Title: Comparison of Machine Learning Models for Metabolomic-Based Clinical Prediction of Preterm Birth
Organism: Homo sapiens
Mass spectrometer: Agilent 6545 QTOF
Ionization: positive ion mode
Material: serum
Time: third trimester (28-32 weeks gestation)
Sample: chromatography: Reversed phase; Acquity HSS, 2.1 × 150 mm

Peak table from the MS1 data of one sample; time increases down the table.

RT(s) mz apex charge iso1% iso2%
151 275.109 1.4e3 - - -
151 305.084 5.6e2 - - -
152 226.105 7.0e2 - - -
153 283.164 1.2e3 - - -
153 105.070 1.3e3 - - -
153 108.052 5.9e2 - - -
154 77.038 2.9e3 - - -
154 210.049 2.9e3 - - -
154 172.096 1.5e3 - - -
154 280.091 8.3e2 - - -
154 91.054 3.2e3 1 7 -
154 148.075 5.5e2 - - -
154 167.067 1.8e3 - - -
154 282.119 1.7e3 - - -
154 93.070 1.7e3 - - -
154 102.046 1.4e3 - - -
154 118.065 1.2e3 - - -
154 119.072 1.0e3 - - -
154 250.038 9.8e2 - - -
155 296.079 7.8e2 - - -
155 105.044 5.9e2 - - -
155 225.123 1.2e3 - - -
155 266.010 5.2e2 - - -
155 132.052 6.5e2 - - -
155 191.078 5.8e2 - - -
155 189.071 5.3e2 - - -
156 243.083 3.9e3 - - -
156 175.107 1.0e3 - - -
157 87.080 2.0e3 - - -
157 279.130 6.5e2 - - -
157 265.153 8.7e2 - - -
157 118.046 2.2e3 - - -
157 310.127 1.5e3 - - -
157 124.064 7.3e2 - - -
157 206.033 6.0e2 - - -
158 185.078 2.8e3 - - -
158 92.535 2.2e3 - - -
158 228.089 9.9e2 - - -
158 184.028 8.1e2 - - -
159 199.076 7.5e2 - - -
159 222.127 1.4e3 - - -
159 329.141 7.2e2 - - -
159 90.028 6.6e2 - - -
159 211.057 1.1e3 - - -
160 159.065 5.3e2 - - -
160 203.053 1.7e3 - - -
160 221.127 7.6e2 - - -
160 240.101 5.6e2 - - -
161 90.091 2.6e3 - - -
162 173.080 2.4e3 - - -
162 204.123 1.7e3 - - -
162 285.177 1.6e3 - - -
162 261.059 7.2e2 - - -
162 114.091 1.5e3 - - -
163 125.071 2.9e3 - - -
164 192.063 3.7e3 - - -
164 180.101 7.0e2 - - -
165 125.986 3.9e3 - - -
165 84.959 1.8e3 - - -
165 81.520 1.0e3 - - -
165 186.074 7.8e2 - - -
166 132.004 3.6e3 - - -
166 187.094 1.3e3 - - -
166 139.075 8.0e2 - - -
167 326.243 6.6e2 - - -
167 125.059 7.1e2 - - -
168 205.044 1.8e3 - - -
168 120.531 7.8e2 - - -
168 186.956 7.5e2 - - -
168 295.127 1.6e3 - - -
168 430.191 8.0e2 - - -
168 194.117 7.4e2 - - -
168 165.052 6.4e2 - - -
169 321.141 3.0e3 1 13 -
169 334.172 2.4e3 1 17 -
169 181.094 2.3e3 - - -
169 123.092 2.1e3 - - -
169 307.161 1.4e3 - - -
169 216.122 1.1e3 - - -
169 185.042 8.6e2 - - -
169 269.148 5.4e2 - - -
170 320.157 4.2e3 - - -
170 185.078 2.1e3 - - -
170 299.158 1.0e3 - - -
170 218.174 8.1e2 - - -
170 379.710 7.3e2 - - -
170 224.090 1.0e3 - - -
170 224.126 8.2e2 - - -
170 138.091 5.4e2 - - -
170 147.052 3.1e3 - - -
170 182.078 1.6e3 - - -
170 178.122 9.4e2 - - -
170 239.088 7.0e2 - - -
170 240.084 5.6e2 - - -
171 289.124 1.0e3 - - -
171 395.177 7.2e2 - - -
171 233.099 6.7e2 - - -
171 171.581 6.0e2 - - -
171 197.078 2.5e3 - - -
171 215.088 1.9e3 - - -
171 167.067 1.9e3 - - -
171 203.088 1.0e3 - - -
171 319.139 7.4e2 - - -
171 277.121 7.0e2 - - -
171 342.154 6.4e2 - - -
171 315.190 5.6e2 - - -
171 311.123 5.4e2 - - -
171 221.089 5.4e2 - - -
171 229.104 2.9e3 - - -
171 200.071 1.8e3 - - -
171 201.073 1.7e3 - - -
171 302.146 1.6e3 - - -
171 228.084 1.1e3 - - -
171 130.065 1.0e3 - - -
171 333.200 9.3e2 - - -
171 152.107 8.3e2 - - -
171 284.111 7.7e2 - - -
172 223.144 8.8e2 - - -
172 437.310 1.2e3 1 26 -
172 122.096 8.6e2 - - -
172 184.169 1.3e3 - - -
172 280.078 5.3e2 - - -
173 266.101 7.6e2 - - -
173 102.091 6.6e2 - - -
173 233.076 8.9e2 - - -
173 296.064 7.3e2 - - -
173 117.540 6.3e2 - - -
173 212.148 6.3e2 - - -
174 219.053 1.2e3 - - -
174 107.541 6.5e2 - - -
174 242.100 3.1e3 - - -
174 164.068 2.9e3 - - -
174 125.107 6.1e2 - - -
174 87.027 5.8e2 - - -
175 220.117 2.3e3 - - -
175 255.083 1.6e3 - - -
175 212.128 1.1e3 - - -
175 228.120 7.3e2 - - -
175 180.063 2.1e3 - - -
175 273.093 1.0e3 - - -
175 155.068 7.4e2 - - -
175 231.083 2.2e3 - - -
176 116.070 1.5e3 - - -
176 181.047 1.4e3 - - -
176 249.159 1.1e3 - - -
176 211.143 5.5e2 - - -
176 102.033 5.5e2 - - -
176 138.053 2.4e3 - - -
176 257.123 5.4e2 - - -
177 68.993 3.3e3 - - -
177 257.148 7.7e2 - - -
177 249.063 7.4e2 - - -
177 214.143 5.8e2 - - -
177 227.107 5.5e2 - - -
177 147.030 1.3e3 - - -
177 218.138 1.2e3 - - -
177 195.063 8.6e2 - - -
177 207.023 6.8e2 - - -
177 337.172 6.2e2 - - -
178 226.104 3.7e3 - - -
178 163.034 7.2e2 - - -
178 268.115 2.2e3 - - -
178 432.222 1.4e3 - - -
178 257.098 2.8e3 - - -
178 238.106 2.1e3 - - -
179 130.526 1.0e3 - - -
179 151.039 9.2e2 - - -
179 110.010 6.6e2 - - -
179 156.037 5.4e2 - - -
179 167.067 1.8e3 - - -
179 170.118 1.7e3 - - -
179 170.081 1.5e3 - - -
180 279.131 7.8e2 - - -
180 168.063 3.9e3 1 7 -
180 319.161 2.1e3 - - -
180 247.128 1.5e3 - - -
180 171.099 3.3e3 - - -
180 176.073 1.9e3 - - -
180 183.072 1.6e3 - - -
180 261.143 7.3e2 - - -
181 185.078 3.0e3 - - -
181 302.128 1.1e3 - - -
181 227.052 9.5e2 - - -
181 239.088 1.1e3 - - -
181 184.094 6.7e2 - - -
181 194.118 5.4e2 - - -
181 201.073 2.4e3 - - -
182 229.069 3.6e3 - - -
182 201.109 1.1e3 - - -
182 251.055 8.8e2 - - -
183 172.133 2.7e3 - - -
183 169.097 1.5e3 - - -
184 225.122 6.7e2 - - -
184 224.127 6.2e2 - - -
184 144.081 5.5e2 - - -
184 204.159 6.7e2 - - -
184 212.093 6.3e2 - - -
184 200.128 5.5e2 - - -
184 91.504 5.3e2 - - -
185 219.053 3.5e3 1 10 -
185 158.002 1.3e3 - - -
185 107.541 1.3e3 - - -
185 183.063 2.8e3 - - -
185 101.949 1.2e3 - - -
186 300.133 1.9e3 - - -
186 133.051 7.2e2 - - -
186 210.074 6.6e2 - - -
186 173.080 1.2e3 - - -
186 87.028 8.6e2 - - -
186 235.054 6.8e2 - - -
186 155.070 5.3e2 - - -
187 287.109 1.4e3 - - -
187 168.100 8.2e2 - - -
187 149.057 5.6e2 - - -
187 247.115 7.9e2 - - -
187 195.110 2.5e3 - - -
187 185.128 2.0e3 - - -
187 193.083 1.0e3 - - -
188 208.094 1.3e3 - - -
188 146.117 1.1e3 - - -
188 100.112 5.5e2 - - -
188 221.089 1.1e3 - - -
189 126.055 7.3e2 - - -
189 334.172 5.7e2 - - -
189 111.044 5.7e2 - - -
190 209.126 1.3e3 - - -
190 162.053 6.0e2 - - -
190 211.093 3.4e3 - - -
190 261.121 2.8e3 1 16 -
190 253.067 6.3e2 - - -
191 214.143 1.3e3 - - -
191 61.007 1.2e3 - - -
191 283.164 7.9e2 - - -
191 143.070 1.5e3 - - -
191 165.052 9.1e2 - - -
191 229.154 6.6e2 - - -
191 257.098 1.8e3 - - -
191 115.076 6.1e2 - - -
192 491.655 3.6e3 2 41 -
192 323.156 2.3e3 - - -
192 966.338 2.2e3 1 34 -
192 165.112 2.2e3 - - -
192 472.682 1.9e3 2 47 -
192 944.356 1.9e3 1 43 -
192 249.064 9.1e2 - - -
192 499.641 6.2e2 - - -
192 335.157 6.1e2 - - -
192 276.143 1.9e3 1 16 -
192 404.214 3.9e3 1 17 -
192 303.140 9.5e2 - - -
193 169.017 1.0e3 - - -
193 102.033 9.6e2 - - -
193 180.063 5.5e2 - - -
193 201.073 2.3e3 - - -
193 175.034 1.5e3 - - -
193 273.130 1.0e3 - - -
193 244.128 9.7e2 - - -
193 189.075 6.4e2 - - -
194 153.052 1.0e3 - - -
194 238.105 8.3e2 - - -
194 164.068 7.0e2 - - -
194 131.036 5.6e2 - - -
194 258.169 2.3e3 - - -
194 196.094 7.0e2 - - -
194 250.105 8.3e2 - - -
195 222.112 7.3e2 - - -
195 209.078 4.2e3 1 9 -
195 191.092 1.7e3 - - -
195 231.170 5.9e2 - - -
196 173.080 1.3e3 - - -
196 197.128 7.4e2 - - -
197 220.057 6.1e2 - - -
197 280.128 5.8e2 - - -
197 268.117 3.8e3 1 14 -
197 199.058 1.6e3 - - -
197 180.101 6.5e2 - - -
197 195.074 3.0e3 - - -
197 115.075 6.3e2 - - -
198 182.081 1.2e3 - - -
198 542.293 3.8e3 1 23 -
198 351.151 9.0e2 - - -
198 167.067 7.4e2 - - -
198 191.029 6.7e2 - - -
198 103.528 6.1e2 - - -
198 127.075 4.2e3 1 8 -
198 145.086 1.1e3 - - -
198 277.115 8.6e2 - - -
198 349.138 6.7e2 - - -
198 124.007 5.6e2 - - -
198 293.089 5.3e2 - - -
199 247.048 2.4e3 - - -
199 245.099 1.1e3 - - -
199 167.997 1.0e3 - - -
199 109.064 8.2e2 - - -
199 139.073 6.0e2 - - -
199 242.069 5.9e2 - - -
199 124.042 5.5e2 - - -
199 432.209 2.2e3 1 21 -
199 367.182 1.6e3 - - -
199 334.172 1.2e3 - - -
199 260.149 9.4e2 - - -
199 289.124 8.2e2 - - -
199 184.096 1.1e3 - - -
200 241.068 2.4e3 - - -
200 228.133 1.4e3 - - -
200 202.107 8.1e2 - - -
200 170.081 5.4e2 - - -
200 163.034 1.8e3 - - -
200 211.143 7.3e2 - - -
200 237.072 5.7e2 - - -
200 194.117 5.4e2 - - -
200 321.141 1.8e3 1 17 -
200 445.240 1.5e3 - - -
200 485.356 1.4e3 1 27 -
200 395.177 7.8e2 - - -
201 437.310 6.7e2 - - -
201 299.159 6.5e2 - - -
201 294.147 5.6e2 - - -
201 203.026 5.6e2 - - -
201 298.095 5.3e2 - - -
201 225.121 2.6e3 - - -
201 223.107 2.4e3 - - -
201 178.083 1.5e3 - - -
201 194.079 1.1e3 - - -
201 189.123 9.5e2 - - -
201 120.080 9.1e2 - - -
201 249.156 7.9e2 - - -
201 233.089 1.3e3 - - -
201 202.086 5.3e2 - - -
202 293.146 3.4e3 - - -
202 239.148 1.9e3 1 15 -
202 139.051 1.2e3 - - -
202 323.100 6.6e2 - - -
202 256.174 5.4e2 - - -
202 201.109 1.5e3 - - -
202 175.034 5.5e2 - - -
202 223.144 1.3e3 - - -
202 107.541 6.6e2 - - -
202 102.091 5.9e2 - - -
203 219.053 2.3e3 - - -
203 133.051 7.8e2 - - -
203 87.028 1.1e3 - - -
203 181.072 1.6e3 - - -
203 173.018 1.2e3 - - -
203 73.065 1.0e3 - - -
203 145.017 6.1e2 - - -
203 247.114 6.0e2 - - -
203 89.059 5.8e2 - - -
203 548.378 5.7e2 - - -
204 569.290 1.6e3 1 31 -
204 167.002 1.4e3 - - -
204 271.078 6.1e2 - - -
204 117.102 1.9e3 - - -
204 111.044 1.4e3 - - -
204 241.154 5.9e2 - - -
204 258.134 5.7e2 - - -
205 390.198 3.8e3 1 19 -
205 478.250 2.6e3 1 21 -
205 200.128 1.6e3 - - -
205 117.057 1.4e3 - - -
205 267.133 1.4e3 - - -
205 323.156 8.9e2 - - -
205 406.193 6.5e2 - - -
205 142.539 6.0e2 - - -
205 409.186 3.7e3 1 25 -
205 394.232 2.7e3 1 21 -
205 143.072 2.1e3 - - -
205 249.060 2.0e3 - - -
205 142.065 1.4e3 - - -
205 302.146 1.3e3 - - -
205 115.054 1.2e3 - - -
205 289.048 1.1e3 - - -
205 221.169 1.0e3 - - -
205 91.054 9.0e2 - - -
205 195.063 8.9e2 - - -
205 447.131 8.0e2 - - -
205 335.090 7.1e2 - - -
205 130.065 2.9e3 1 12 -
205 275.109 2.5e3 - - -
205 160.076 1.6e3 - - -
205 379.182 6.9e2 - - -
205 122.025 5.9e2 - - -
205 243.044 5.7e2 - - -
206 206.078 1.2e3 - - -
206 635.323 6.2e2 - - -
206 266.099 5.2e2 - - -
206 229.104 2.8e3 1 10 -
206 431.225 3.6e3 - - -
206 617.314 1.2e3 1 31 -
206 238.106 1.1e3 - - -
206 349.145 6.8e2 - - -
206 462.219 5.2e2 - - -
207 271.114 1.7e3 - - -
207 301.125 1.6e3 - - -
207 200.090 1.4e3 - - -
207 515.282 1.2e3 1 31 -
207 346.174 5.8e2 - - -
207 464.235 7.9e2 - - -
208 114.091 3.2e3 - - -
208 289.124 2.6e3 1 13 -
